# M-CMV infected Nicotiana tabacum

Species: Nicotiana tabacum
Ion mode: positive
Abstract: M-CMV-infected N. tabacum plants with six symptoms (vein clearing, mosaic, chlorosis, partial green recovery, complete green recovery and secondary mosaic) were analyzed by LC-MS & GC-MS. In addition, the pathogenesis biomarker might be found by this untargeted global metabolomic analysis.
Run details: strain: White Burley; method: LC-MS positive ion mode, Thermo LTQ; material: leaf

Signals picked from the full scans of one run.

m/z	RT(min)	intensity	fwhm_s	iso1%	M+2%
228.1	3.27	2.1e4	3	-	-
521.5	3.27	1.6e4	2	-	-
370.4	3.27	1.4e4	4	-	-
227.1	3.27	1.4e4	3	-	-
296.1	3.28	4.7e4	6	30	-
540.2	3.28	4.0e4	2	23	-
404.2	3.28	1.9e4	6	-	-
427.2	3.28	1.8e4	3	-	-
685.8	3.28	1.7e4	6	-	-
519.9	3.28	1.4e4	5	-	-
366.3	3.28	1.3e4	3	-	-
268.1	3.29	6.6e4	3	-	-
240.1	3.29	5.4e4	2	-	-
295.3	3.29	4.3e4	3	-	-
257.2	3.29	2.2e4	3	-	-
409.3	3.29	1.7e4	3	-	-
273.2	3.29	1.6e4	3	-	-
324.2	3.29	1.3e4	6	-	-
218.9	3.29	5.7e4	3	-	-
458.2	3.29	3.8e4	3	-	-
250.5	3.29	2.0e4	1	-	-
118.0	3.31	4.6e4	23	-	-
207.1	3.31	2.0e4	6	-	-
403.3	3.31	1.3e4	4	-	-
242.0	3.32	5.3e4	2	27	-
379.3	3.32	4.3e4	2	30	-
247.2	3.32	4.2e4	2	-	-
224.2	3.32	2.4e4	5	-	-
400.1	3.32	2.0e4	2	-	-
590.5	3.32	1.5e4	2	-	-
313.2	3.32	1.5e4	2	-	-
523.4	3.32	1.5e4	3	-	-
248.2	3.32	1.4e4	2	-	-
390.6	3.32	2.6e4	3	-	-
518.2	3.32	2.2e4	2	-	-
222.1	3.32	2.2e4	5	-	-
463.4	3.32	2.1e4	4	-	-
519.2	3.32	1.6e4	6	-	-
362.3	3.32	1.3e4	4	-	-
623.1	3.33	4.5e4	2	-	-
406.2	3.33	3.4e4	2	-	-
336.9	3.33	2.4e4	4	-	-
642.1	3.33	2.1e4	2	-	-
420.2	3.33	1.7e4	2	-	-
524.5	3.33	1.6e4	3	-	-
436.3	3.33	1.3e4	3	-	-
555.3	3.34	1.7e4	3	35	-
452.1	3.34	1.4e4	4	-	-
289.3	3.34	1.3e4	2	-	-
686.3	3.34	6.6e4	2	-	-
756.8	3.34	3.3e4	3	-	-
710.5	3.34	2.9e4	3	42	-
282.2	3.34	2.7e4	3	-	-
768.4	3.34	1.5e4	2	-	-
687.6	3.35	5.0e4	3	-	-
715.4	3.35	4.9e4	2	-	-
716.3	3.35	3.7e4	2	-	-
718.9	3.35	3.5e4	2	70	-
723.7	3.35	3.3e4	2	-	-
760.5	3.35	2.4e4	3	-	-
742.3	3.35	2.4e4	2	18	-
758.1	3.35	1.8e4	3	-	-
787.3	3.35	1.7e4	3	59	-
759.1	3.35	1.5e4	3	-	-
307.2	3.36	3.0e4	4	-	-
316.3	3.36	1.8e4	3	-	-
294.3	3.36	1.7e4	3	-	-
816.0	3.36	1.5e4	3	-	-
387.2	3.37	3.1e4	2	-	-
326.3	3.37	2.2e4	2	-	-
129.0	3.37	1.7e4	15	-	-
309.2	3.37	1.4e4	8	-	-
268.1	3.38	7.0e4	2	26	-
564.5	3.38	5.7e4	2	22	-
406.2	3.38	4.4e4	3	44	-
273.2	3.38	2.5e4	2	-	-
641.0	3.39	4.2e4	2	-	-
340.1	3.39	1.9e4	3	-	-
230.1	3.39	1.8e4	4	-	-
435.4	3.39	1.5e4	9	-	-
411.4	3.39	5.3e4	3	-	-
229.1	3.39	3.3e4	2	-	-
405.4	3.39	2.6e4	2	-	-
790.3	3.39	2.3e4	2	-	-
430.3	3.39	1.4e4	4	-	-
262.2	3.39	1.4e4	7	-	-
365.3	3.39	1.4e4	3	-	-
231.4	3.39	1.3e4	4	-	-
412.4	3.40	3.3e4	3	-	-
115.2	3.40	2.0e4	5	-	-
252.1	3.40	1.9e4	2	-	-
257.3	3.40	1.6e4	4	-	-
519.0	3.40	1.5e4	2	-	-
245.2	3.40	1.4e4	9	-	-
538.2	3.41	3.6e4	2	-	-
329.4	3.41	2.4e4	2	-	-
535.9	3.41	2.0e4	3	53	-
449.3	3.41	1.9e4	3	-	-
357.3	3.41	1.8e4	3	-	-
837.6	3.41	1.5e4	3	-	-
400.4	3.41	1.3e4	2	-	-
305.2	3.42	7.1e4	2	24	-
327.3	3.42	3.1e4	2	-	-
246.1	3.42	2.3e4	4	-	-
552.1	3.42	2.2e4	3	-	-
160.1	3.42	2.2e4	16	-	-
324.2	3.42	1.8e4	10	-	-
553.1	3.42	1.5e4	2	-	-
443.7	3.42	1.3e4	3	-	-
348.4	3.42	1.3e4	6	-	-
740.4	3.42	6.0e4	3	32	-
717.4	3.42	5.5e4	2	-	-
837.9	3.42	1.9e4	4	81	-
551.3	3.42	1.8e4	2	-	-
426.5	3.42	1.6e4	3	-	-
94.1	3.43	4.0e4	22	-	-
298.1	3.43	3.4e4	2	-	-
550.4	3.43	1.4e4	2	-	-
722.6	3.43	1.3e4	2	28	-
689.3	3.44	1.8e4	1	-	-
284.1	3.44	1.5e4	4	-	-
473.5	3.44	7.2e4	3	36	11
173.1	3.44	5.8e4	2	-	-
301.2	3.44	5.8e4	6	-	-
303.3	3.44	4.4e4	2	-	-
270.2	3.44	3.3e4	3	-	-
873.4	3.44	3.0e4	3	48	27
258.2	3.44	2.6e4	3	-	-
174.1	3.44	2.5e4	9	-	-
325.3	3.44	2.0e4	3	-	-
294.9	3.44	1.8e4	3	-	-
389.3	3.44	1.6e4	4	-	-
263.2	3.44	1.5e4	2	-	-
903.1	3.45	3.8e4	2	41	-
908.6	3.45	1.4e4	2	79	-
323.2	3.45	1.3e4	3	-	-
175.1	3.46	2.5e4	3	-	-
358.4	3.46	1.8e4	3	-	-
145.1	3.46	1.6e4	14	-	-
223.2	3.46	1.5e4	13	-	-
242.2	3.46	1.5e4	3	-	-
312.2	3.46	1.4e4	5	-	-
219.1	3.47	3.4e4	3	-	-
608.6	3.47	2.8e4	3	-	-
359.1	3.47	1.6e4	5	-	-
508.1	3.47	2.8e4	3	39	-
381.4	3.47	2.6e4	3	-	-
313.9	3.47	1.7e4	3	-	-
326.1	3.48	5.3e4	2	-	-
378.2	3.48	5.0e4	2	-	-
379.2	3.48	4.5e4	2	36	-
295.7	3.48	4.0e4	3	-	-
383.4	3.48	3.7e4	2	-	-
146.0	3.48	2.9e4	2	-	-
608.4	3.48	2.4e4	4	-	-
384.3	3.48	2.3e4	2	-	-
331.3	3.48	1.7e4	5	-	-
286.3	3.48	1.6e4	4	-	-
382.3	3.49	2.2e4	2	-	-
482.3	3.49	1.4e4	3	-	-
347.3	3.50	7.3e4	2	30	27
232.1	3.50	4.5e4	4	-	-
116.0	3.50	4.1e4	16	-	-
184.2	3.50	3.8e4	3	-	-
342.3	3.50	3.7e4	2	-	-
407.3	3.50	2.6e4	3	-	-
429.5	3.50	1.5e4	3	46	-
538.1	3.50	6.8e4	2	41	-
537.3	3.50	3.1e4	2	-	-
292.3	3.50	3.1e4	2	-	-
671.2	3.50	2.7e4	2	33	-
272.2	3.50	2.5e4	3	-	-
543.5	3.50	2.2e4	2	-	-
208.1	3.50	2.1e4	7	-	-
288.2	3.50	1.9e4	4	-	-
293.3	3.50	1.8e4	3	-	-
554.2	3.50	1.8e4	2	40	-
209.2	3.50	1.7e4	7	-	-
873.4	3.50	1.6e4	4	-	-
273.3	3.50	1.4e4	3	-	-
124.0	3.51	5.1e4	20	-	-
176.1	3.51	2.8e4	5	-	-
114.1	3.51	1.7e4	18	-	-
144.1	3.51	1.4e4	21	-	-
295.2	3.52	2.9e4	3	-	-
732.1	3.52	2.4e4	2	51	-
124.9	3.52	1.9e4	5	-	-
228.1	3.52	1.7e4	3	-	-
222.1	3.52	1.6e4	3	-	-
107.0	3.52	1.4e4	7	-	-
481.5	3.52	1.3e4	3	-	-
327.3	3.53	5.3e4	2	23	-
322.0	3.53	4.1e4	2	29	-
161.0	3.53	3.8e4	48	-	-
92.2	3.53	3.2e4	15	-	-
790.2	3.53	1.9e4	2	65	-
350.1	3.53	3.0e4	2	39	-
213.1	3.53	2.7e4	8	-	-
839.3	3.54	5.3e4	2	59	-
355.3	3.54	3.3e4	5	40	-
821.2	3.55	4.7e4	2	41	24
337.8	3.55	2.7e4	1	-	-
395.3	3.55	1.7e4	5	-	-
469.3	3.55	1.5e4	2	-	-
468.2	3.55	1.5e4	3	-	-
310.2	3.55	1.4e4	3	-	-
470.2	3.55	1.3e4	2	-	-
335.4	3.55	4.8e4	2	-	-
394.4	3.55	2.1e4	2	-	-
652.5	3.55	2.0e4	2	38	-
453.3	3.55	1.7e4	3	42	-
778.4	3.55	1.3e4	3	-	-
569.6	3.56	4.3e4	2	-	-
667.1	3.56	2.2e4	3	-	-
666.4	3.56	2.2e4	4	-	-
485.4	3.56	1.7e4	3	41	-
779.2	3.56	1.5e4	3	-	-
160.4	3.56	1.4e4	3	-	-
777.3	3.56	1.4e4	2	-	-
523.4	3.56	1.3e4	2	-	-
178.1	3.57	3.7e4	2	-	-
320.2	3.57	3.3e4	2	-	-
518.2	3.57	2.7e4	2	-	-
520.4	3.57	2.6e4	4	47	-
292.3	3.57	2.1e4	2	-	-
347.2	3.57	3.2e4	2	-	-
504.0	3.57	3.2e4	5	-	-
344.4	3.58	3.9e4	3	-	-
380.2	3.58	3.3e4	1	-	-
313.3	3.58	1.9e4	3	-	-
294.2	3.58	1.8e4	4	-	-
166.2	3.59	7.2e4	2	-	-
406.2	3.59	4.3e4	2	36	-
448.9	3.59	4.2e4	3	-	-
105.2	3.59	3.8e4	2	-	-
450.0	3.59	3.5e4	3	-	-
345.4	3.59	3.3e4	3	-	-
405.2	3.59	3.2e4	2	-	-
615.1	3.59	2.6e4	2	-	-
637.6	3.59	2.4e4	2	-	-
598.1	3.59	2.4e4	2	-	-
417.3	3.59	2.3e4	3	-	-
482.1	3.59	1.8e4	4	-	-
566.2	3.59	1.7e4	2	-	-
312.1	3.59	1.5e4	2	-	-
427.3	3.59	1.5e4	3	-	-
526.5	3.59	1.4e4	4	-	-
579.2	3.59	5.9e4	2	-	-
447.1	3.59	5.2e4	3	-	-
314.4	3.59	5.2e4	2	-	-
596.2	3.59	4.2e4	2	-	-
613.1	3.59	4.1e4	3	-	-
580.1	3.59	3.8e4	2	-	-
448.1	3.59	3.6e4	3	-	-
221.0	3.59	3.0e4	3	-	-
581.3	3.59	2.7e4	2	-	-
342.4	3.59	2.7e4	3	-	-
483.5	3.59	2.3e4	3	-	-
712.5	3.59	2.3e4	2	-	-
340.5	3.59	2.3e4	3	-	-
519.3	3.59	2.3e4	6	-	-
332.3	3.59	2.2e4	4	-	-
616.2	3.59	2.2e4	3	-	-
617.3	3.59	2.0e4	2	-	-
600.1	3.59	2.0e4	4	30	-
790.3	3.59	1.7e4	3	-	-
984.6	3.59	1.5e4	2	-	-
725.4	3.59	1.5e4	2	-	-
339.9	3.59	1.4e4	3	-	-
877.0	3.59	1.3e4	2	-	-
524.5	3.59	1.3e4	3	-	-
233.1	3.60	6.8e4	2	-	-
445.2	3.60	5.4e4	2	-	-
331.3	3.60	4.2e4	3	-	-
416.3	3.60	3.3e4	2	-	-
684.9	3.60	3.2e4	3	-	-
408.1	3.60	2.5e4	2	-	-
414.4	3.60	2.4e4	4	-	-
495.2	3.60	2.3e4	3	-	-
333.2	3.60	2.0e4	5	-	-
364.2	3.60	2.0e4	3	-	-
564.4	3.60	1.8e4	3	48	-
893.8	3.60	1.5e4	2	-	-
272.5	3.60	1.4e4	4	-	-
373.4	3.60	1.4e4	2	-	-
983.4	3.60	1.3e4	3	-	-
601.5	3.60	1.3e4	2	-	-
338.2	3.60	1.3e4	9	-	-
235.0	3.61	7.1e4	3	-	-
595.1	3.61	6.4e4	2	-	-
415.3	3.61	5.4e4	2	-	-
165.2	3.61	4.7e4	4	-	-
413.4	3.61	4.4e4	3	-	-
228.1	3.61	4.4e4	2	-	-
420.3	3.61	4.4e4	2	29	-
597.2	3.61	3.8e4	4	-	-
346.2	3.61	3.2e4	2	-	-
337.2	3.61	2.4e4	3	-	-
232.2	3.61	2.4e4	3	-	-
240.1	3.61	2.4e4	3	-	-
341.3	3.61	2.3e4	2	-	-
359.4	3.61	2.3e4	4	-	-
451.1	3.61	2.2e4	2	-	-
538.4	3.61	1.5e4	3	-	-
474.2	3.61	1.5e4	3	-	-
732.2	3.61	1.5e4	2	-	-
464.3	3.61	1.4e4	3	-	-
794.7	3.61	1.3e4	3	52	-
530.6	3.61	1.3e4	4	-	-
594.2	3.61	5.1e4	3	-	-
381.3	3.61	4.3e4	3	-	-
399.0	3.61	2.6e4	3	-	-
330.4	3.61	2.4e4	4	-	-
336.2	3.61	2.2e4	1	-	-
517.2	3.61	2.1e4	2	-	-
705.6	3.61	2.0e4	2	-	-
82.1	3.61	2.0e4	4	-	-
585.2	3.61	1.8e4	3	27	-
759.9	3.61	1.7e4	2	-	-
827.7	3.61	1.6e4	3	-	-
509.3	3.61	1.3e4	5	-	-
610.0	3.62	4.9e4	3	-	-
444.1	3.62	3.4e4	2	-	-
885.8	3.62	3.3e4	2	-	-
375.5	3.62	2.9e4	2	-	-
903.4	3.62	2.7e4	2	47	-
329.9	3.62	2.5e4	5	-	-
254.1	3.62	1.7e4	4	-	-
467.6	3.62	1.6e4	3	-	-
429.3	3.62	1.5e4	2	-	-
592.2	3.62	1.5e4	2	-	-
134.1	3.63	6.3e4	4	-	-
140.2	3.63	2.5e4	2	-	-
902.9	3.63	2.2e4	2	-	-
137.1	3.63	2.2e4	7	-	-
329.5	3.63	1.6e4	4	-	-
311.9	3.63	1.4e4	4	-	-
374.6	3.63	1.4e4	4	-	-
700.3	3.63	6.4e4	2	65	20
357.2	3.63	4.7e4	3	37	-
94.2	3.63	4.0e4	49	-	-
722.5	3.63	3.0e4	1	-	-
699.4	3.63	2.3e4	2	-	-
908.6	3.63	2.1e4	3	-	-
717.7	3.63	2.0e4	2	-	-
296.9	3.63	1.9e4	6	-	-
401.1	3.63	1.8e4	4	-	-
298.1	3.63	1.8e4	5	-	-
281.1	3.63	1.7e4	2	-	-
288.2	3.63	1.7e4	10	-	-
696.5	3.63	1.4e4	3	69	-
242.0	3.64	5.9e4	2	25	-
225.1	3.64	5.5e4	2	-	-
295.9	3.64	4.6e4	4	-	-
716.7	3.64	1.7e4	4	-	-
193.1	3.64	1.3e4	5	-	-
241.3	3.65	2.5e4	4	-	-
711.6	3.65	1.9e4	2	-	-
138.1	3.65	1.8e4	22	-	-
415.1	3.65	5.9e4	2	33	-
105.4	3.65	5.5e4	5	-	-
92.1	3.65	3.0e4	23	-	-
300.3	3.65	1.9e4	5	-	-
231.2	3.65	1.8e4	5	-	-
256.2	3.65	1.5e4	5	-	-
260.1	3.65	1.4e4	4	-	-
524.4	3.65	1.3e4	4	-	-
343.3	3.66	2.6e4	3	-	-
327.3	3.66	2.3e4	2	-	-
299.3	3.66	1.8e4	3	-	-
861.6	3.67	5.8e4	2	39	13
750.4	3.67	2.4e4	3	32	-
303.4	3.67	2.0e4	5	-	-
119.0	3.67	1.9e4	22	-	-
175.2	3.67	1.7e4	3	-	-
174.2	3.68	5.5e4	2	-	-
540.5	3.68	2.0e4	7	-	-
246.1	3.68	1.7e4	6	-	-
541.4	3.68	1.5e4	4	-	-
411.4	3.68	5.7e4	2	27	-
406.2	3.68	5.2e4	3	-	-
388.2	3.68	4.2e4	3	-	-
405.5	3.68	2.9e4	2	-	-
519.2	3.68	2.9e4	3	47	-
208.1	3.68	2.2e4	3	-	-
286.5	3.68	1.8e4	4	-	-
459.4	3.69	1.6e4	3	-	-
379.3	3.70	6.8e4	2	23	-
845.6	3.70	4.4e4	3	52	-
378.3	3.70	3.6e4	2	-	-
377.4	3.70	2.3e4	3	-	-
477.5	3.70	1.6e4	5	-	-
325.4	3.70	1.6e4	4	-	-
306.4	3.70	7.1e4	2	30	-
472.2	3.70	4.1e4	2	-	-
98.8	3.70	3.2e4	139	-	-
413.4	3.70	3.1e4	3	-	-
708.4	3.70	2.5e4	2	33	-
408.2	3.70	1.9e4	3	-	-
434.2	3.70	1.9e4	2	-	-
